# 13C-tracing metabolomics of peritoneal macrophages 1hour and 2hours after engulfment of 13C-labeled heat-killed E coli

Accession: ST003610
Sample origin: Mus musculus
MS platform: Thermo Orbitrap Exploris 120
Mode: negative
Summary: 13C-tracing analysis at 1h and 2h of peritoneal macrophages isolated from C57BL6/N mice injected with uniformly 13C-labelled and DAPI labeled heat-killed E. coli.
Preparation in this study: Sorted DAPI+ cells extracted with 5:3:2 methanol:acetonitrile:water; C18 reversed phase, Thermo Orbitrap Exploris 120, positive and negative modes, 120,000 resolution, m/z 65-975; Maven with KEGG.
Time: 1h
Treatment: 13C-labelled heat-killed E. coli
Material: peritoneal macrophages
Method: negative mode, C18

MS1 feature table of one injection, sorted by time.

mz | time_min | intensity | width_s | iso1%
708.914 | 0.70 | 6.4e4 | 2 | -
97.041 | 0.70 | 6.4e4 | 2 | -
624.895 | 0.70 | 5.9e4 | 2 | -
152.978 | 0.71 | 2.5e5 | 3 | -
220.966 | 0.71 | 1.9e5 | 4 | -
504.915 | 0.71 | 1.9e5 | 4 | -
654.906 | 0.71 | 1.2e5 | 4 | -
328.984 | 0.71 | 1.1e5 | 5 | -
384.935 | 0.71 | 8.8e4 | 3 | -
424.928 | 0.71 | 5.6e4 | 2 | -
722.893 | 0.71 | 5.6e4 | 2 | -
166.994 | 0.71 | 4.7e5 | 6 | -
302.969 | 0.71 | 4.3e5 | 4 | 7
382.956 | 0.71 | 3.9e5 | 4 | -
234.981 | 0.71 | 2.7e5 | 5 | -
316.948 | 0.71 | 2.5e5 | 5 | -
370.956 | 0.71 | 2.1e5 | 4 | -
436.928 | 0.71 | 2.0e5 | 4 | -
288.953 | 0.71 | 1.7e5 | 3 | -
422.912 | 0.71 | 1.3e5 | 2 | -
438.944 | 0.71 | 1.1e5 | 4 | -
558.924 | 0.71 | 9.8e4 | 3 | -
356.940 | 0.71 | 8.5e4 | 3 | -
544.908 | 0.71 | 8.4e4 | 3 | -
504.952 | 0.71 | 8.0e4 | 4 | -
534.905 | 0.71 | 7.1e4 | 3 | -
692.883 | 0.71 | 6.4e4 | 3 | -
520.889 | 0.71 | 5.8e4 | 3 | -
368.940 | 0.72 | 3.0e5 | 4 | -
246.981 | 0.72 | 1.4e5 | 5 | -
422.949 | 0.72 | 7.6e4 | 4 | -
466.918 | 0.72 | 7.4e4 | 3 | -
626.911 | 0.72 | 6.9e4 | 3 | -
300.953 | 0.72 | 2.4e5 | 3 | -
314.969 | 0.72 | 2.1e5 | 4 | -
476.920 | 0.72 | 9.2e4 | 3 | -
490.936 | 0.72 | 8.9e4 | 2 | -
129.976 | 0.72 | 8.5e4 | 1 | -
490.900 | 0.72 | 8.3e4 | 2 | -
610.879 | 0.72 | 5.9e4 | 2 | -
612.895 | 0.72 | 5.9e4 | 2 | -
232.966 | 0.73 | 3.0e5 | 4 | 6
354.925 | 0.73 | 1.8e5 | 3 | -
408.933 | 0.73 | 8.6e4 | 3 | -
173.009 | 0.73 | 7.1e4 | 2 | -
394.917 | 0.73 | 7.0e4 | 2 | -
354.961 | 0.73 | 6.9e4 | 4 | -
218.950 | 0.73 | 3.3e5 | 3 | -
286.937 | 0.73 | 1.9e5 | 3 | -
340.945 | 0.73 | 8.7e4 | 3 | -
141.013 | 0.73 | 6.3e4 | 1 | -
126.965 | 0.74 | 4.5e5 | 4 | -
132.923 | 0.74 | 9.6e4 | 21 | -
258.942 | 0.74 | 8.8e4 | 3 | -
326.930 | 0.74 | 7.0e4 | 3 | -
172.958 | 0.74 | 5.7e4 | 1 | -
80.917 | 0.74 | 4.0e5 | 2 | -
160.936 | 0.74 | 1.7e5 | 1 | -
190.955 | 0.74 | 1.2e5 | 4 | -
204.971 | 0.74 | 8.8e4 | 9 | -
272.958 | 0.74 | 7.4e4 | 3 | -
116.972 | 0.75 | 1.9e5 | 1 | -
99.006 | 0.77 | 2.0e5 | 5 | -
134.895 | 0.77 | 4.3e5 | 2 | -
195.906 | 0.77 | 1.6e5 | 12 | 9
172.994 | 0.77 | 6.0e4 | 46 | -
187.010 | 0.78 | 9.5e4 | 58 | -
94.981 | 0.78 | 6.8e4 | 29 | -
192.911 | 0.78 | 5.6e4 | 12 | -
93.021 | 0.78 | 1.2e5 | 6 | -
156.895 | 0.78 | 1.1e5 | 6 | -
101.024 | 0.79 | 1.5e5 | 5 | -
201.026 | 0.79 | 7.4e4 | 36 | -
78.919 | 0.79 | 3.4e5 | 5 | -
136.892 | 0.80 | 1.2e5 | 2 | -
126.965 | 0.80 | 4.1e5 | 5 | -
136.892 | 0.82 | 1.3e5 | 5 | -
158.893 | 0.82 | 7.2e4 | 9 | -
80.917 | 0.83 | 3.5e5 | 2 | -
134.895 | 0.83 | 4.5e5 | 4 | -
117.929 | 0.84 | 1.7e5 | 31 | -
156.895 | 0.84 | 1.1e5 | 3 | -
112.986 | 0.85 | 6.3e5 | 2 | -
134.895 | 0.85 | 4.5e5 | 1 | -
83.025 | 0.85 | 2.1e5 | 1 | -
101.024 | 0.85 | 1.3e5 | 5 | -
158.893 | 0.85 | 7.4e4 | 19 | -
98.025 | 0.85 | 7.0e4 | 6 | -
80.917 | 0.86 | 3.5e5 | 4 | -
126.965 | 0.86 | 3.9e5 | 1 | -
114.934 | 0.86 | 7.8e4 | 11 | -
134.895 | 0.87 | 4.8e5 | 1 | -
162.893 | 0.87 | 2.1e5 | 51 | -
102.957 | 0.87 | 1.2e5 | 1 | -
156.895 | 0.87 | 1.2e5 | 2 | -
161.894 | 0.87 | 8.0e4 | 63 | -
98.025 | 0.88 | 6.9e4 | 2 | -
78.919 | 0.88 | 3.5e5 | 3 | -
102.957 | 0.88 | 1.3e5 | 4 | -
164.896 | 0.88 | 8.7e4 | 20 | -
141.017 | 0.89 | 5.5e5 | 2 | -
136.892 | 0.90 | 1.6e5 | 11 | -
115.040 | 0.90 | 7.6e4 | 11 | -
134.895 | 0.92 | 3.8e5 | 1 | -
80.917 | 0.92 | 3.6e5 | 7 | -
126.965 | 0.92 | 3.9e5 | 4 | -
156.895 | 0.92 | 1.1e5 | 3 | -
101.024 | 0.93 | 1.3e5 | 7 | -
98.025 | 0.93 | 7.9e4 | 9 | -
156.895 | 0.95 | 1.1e5 | 7 | -
112.986 | 0.96 | 5.5e5 | 2 | -
134.895 | 0.96 | 4.5e5 | 4 | -
102.957 | 0.96 | 1.1e5 | 2 | -
134.895 | 0.97 | 3.1e5 | 1 | -
159.894 | 0.97 | 1.3e5 | 59 | 5
78.919 | 0.97 | 3.5e5 | 9 | -
120.032 | 0.98 | 2.6e5 | 8 | -
93.021 | 0.98 | 1.1e5 | 17 | -
102.957 | 0.99 | 1.2e5 | 5 | -
126.965 | 1.00 | 4.0e5 | 2 | -
103.040 | 1.01 | 2.6e5 | 6 | -
141.017 | 1.02 | 4.4e5 | 4 | -
126.965 | 1.02 | 3.9e5 | 2 | -
83.025 | 1.02 | 2.7e5 | 4 | -
136.892 | 1.03 | 1.3e5 | 2 | -
103.040 | 1.03 | 2.4e5 | 2 | -
101.024 | 1.05 | 1.2e5 | 1 | -
83.025 | 1.06 | 2.3e5 | 1 | -
96.970 | 1.06 | 2.8e5 | 2 | -
136.892 | 1.06 | 1.1e5 | 2 | -
126.965 | 1.07 | 3.9e5 | 2 | -
80.917 | 1.07 | 3.6e5 | 3 | -
83.025 | 1.07 | 2.5e5 | 6 | -
156.895 | 1.08 | 1.1e5 | 4 | -
102.957 | 1.08 | 1.0e5 | 2 | -
115.040 | 1.08 | 7.5e4 | 7 | 8
132.923 | 1.09 | 7.3e4 | 2 | -
164.072 | 1.09 | 5.9e4 | 13 | 14
80.917 | 1.10 | 3.7e5 | 5 | -
96.970 | 1.10 | 2.6e5 | 2 | -
141.017 | 1.10 | 4.3e5 | 2 | -
134.895 | 1.10 | 3.8e5 | 2 | -
164.896 | 1.10 | 8.3e4 | 7 | -
112.986 | 1.11 | 4.8e5 | 5 | -
127.001 | 1.11 | 4.3e5 | 6 | -
126.965 | 1.11 | 4.0e5 | 1 | -
80.917 | 1.11 | 3.5e5 | 1 | -
101.024 | 1.11 | 1.3e5 | 4 | -
102.957 | 1.11 | 1.1e5 | 2 | -
160.893 | 1.11 | 1.4e5 | 59 | -
136.892 | 1.13 | 1.4e5 | 3 | -
174.970 | 1.13 | 6.6e4 | 24 | -
126.965 | 1.13 | 3.9e5 | 3 | -
109.041 | 1.14 | 5.7e4 | 3 | -
194.906 | 1.14 | 4.7e5 | 28 | -
134.895 | 1.14 | 4.2e5 | 4 | -
96.970 | 1.15 | 2.5e5 | 3 | -
102.957 | 1.15 | 1.1e5 | 4 | -
141.017 | 1.16 | 3.9e5 | 3 | -
120.032 | 1.16 | 2.6e5 | 7 | -
158.893 | 1.16 | 7.6e4 | 3 | -
103.040 | 1.17 | 2.2e5 | 3 | -
101.024 | 1.17 | 1.2e5 | 3 | -
164.896 | 1.17 | 8.7e4 | 4 | -
78.919 | 1.17 | 3.5e5 | 9 | -
188.972 | 1.18 | 7.5e4 | 28 | -
127.001 | 1.18 | 4.2e5 | 16 | -
126.965 | 1.18 | 3.9e5 | 3 | -
132.923 | 1.19 | 8.0e4 | 34 | -
101.024 | 1.19 | 1.3e5 | 3 | -
120.032 | 1.20 | 2.8e5 | 12 | -
102.957 | 1.20 | 1.1e5 | 4 | -
136.892 | 1.20 | 8.9e4 | 2 | -
93.021 | 1.20 | 1.1e5 | 4 | -
83.025 | 1.21 | 2.3e5 | 4 | -
156.895 | 1.21 | 1.1e5 | 6 | -
80.917 | 1.22 | 3.5e5 | 4 | -
134.895 | 1.22 | 3.1e5 | 2 | -
141.017 | 1.23 | 3.6e5 | 1 | -
174.970 | 1.23 | 6.9e4 | 9 | -
75.009 | 1.23 | 1.2e5 | 55 | -
98.025 | 1.23 | 8.3e4 | 11 | 7
126.965 | 1.24 | 3.9e5 | 1 | -
156.895 | 1.25 | 1.1e5 | 3 | -
98.025 | 1.25 | 7.5e4 | 2 | -
101.024 | 1.25 | 1.2e5 | 2 | -
136.892 | 1.26 | 1.2e5 | 1 | -
103.040 | 1.27 | 2.3e5 | 5 | -
112.986 | 1.28 | 4.8e5 | 5 | -
78.919 | 1.28 | 3.4e5 | 6 | -
141.017 | 1.28 | 3.7e5 | 4 | -
98.025 | 1.29 | 8.3e4 | 6 | -
80.917 | 1.30 | 3.5e5 | 4 | -
101.024 | 1.30 | 1.2e5 | 2 | -
83.025 | 1.32 | 2.3e5 | 1 | -
158.893 | 1.33 | 7.6e4 | 9 | -
126.965 | 1.33 | 4.0e5 | 4 | -
101.024 | 1.33 | 1.2e5 | 2 | -
134.895 | 1.34 | 4.4e5 | 5 | -
103.040 | 1.34 | 2.3e5 | 1 | -
